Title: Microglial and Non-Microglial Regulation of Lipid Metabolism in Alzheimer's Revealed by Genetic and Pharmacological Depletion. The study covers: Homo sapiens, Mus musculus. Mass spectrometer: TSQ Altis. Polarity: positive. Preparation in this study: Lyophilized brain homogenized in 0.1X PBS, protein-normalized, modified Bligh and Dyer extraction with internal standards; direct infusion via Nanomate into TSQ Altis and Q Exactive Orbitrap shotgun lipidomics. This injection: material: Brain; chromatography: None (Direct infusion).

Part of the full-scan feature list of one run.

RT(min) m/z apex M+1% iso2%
6.05 992.0 3.6e5 - -
6.06 954.7 4.4e5 - -
6.06 893.1 4.3e5 - -
6.06 987.8 3.8e5 - -
6.06 985.0 3.2e5 - -
6.07 956.4 4.3e5 - -
6.07 874.0 4.0e5 - -
6.07 653.8 4.0e5 - -
6.07 660.7 3.9e5 - -
6.07 979.0 3.5e5 - -
6.07 699.8 3.1e5 - -
6.07 871.8 3.1e5 - -
6.09 628.3 4.3e5 - -
6.09 644.3 4.3e5 - -
6.09 966.2 4.2e5 - -
6.09 668.3 4.1e5 - -
6.09 935.8 4.0e5 - -
6.09 713.3 3.9e5 - -
6.10 948.2 4.2e5 - -
6.10 687.2 4.0e5 - -
6.10 671.9 3.8e5 - -
6.10 608.1 3.5e5 - -
6.10 683.9 2.5e5 - -
6.11 997.5 4.4e5 - -
6.11 763.1 4.3e5 - -
6.11 745.4 4.2e5 - -
6.11 846.9 3.9e5 - -
6.11 755.8 3.3e5 - -
6.13 924.0 4.0e5 - -
6.14 974.8 4.3e5 - -
6.14 921.2 4.1e5 - -
6.14 923.0 4.0e5 - -
6.14 887.6 3.8e5 - -
6.14 672.3 3.7e5 - -
6.14 991.0 3.3e5 - -
6.14 901.0 3.0e5 - -
6.15 696.7 4.4e5 - -
6.15 889.7 4.1e5 - -
6.15 728.4 4.1e5 - -
6.15 648.8 4.1e5 - -
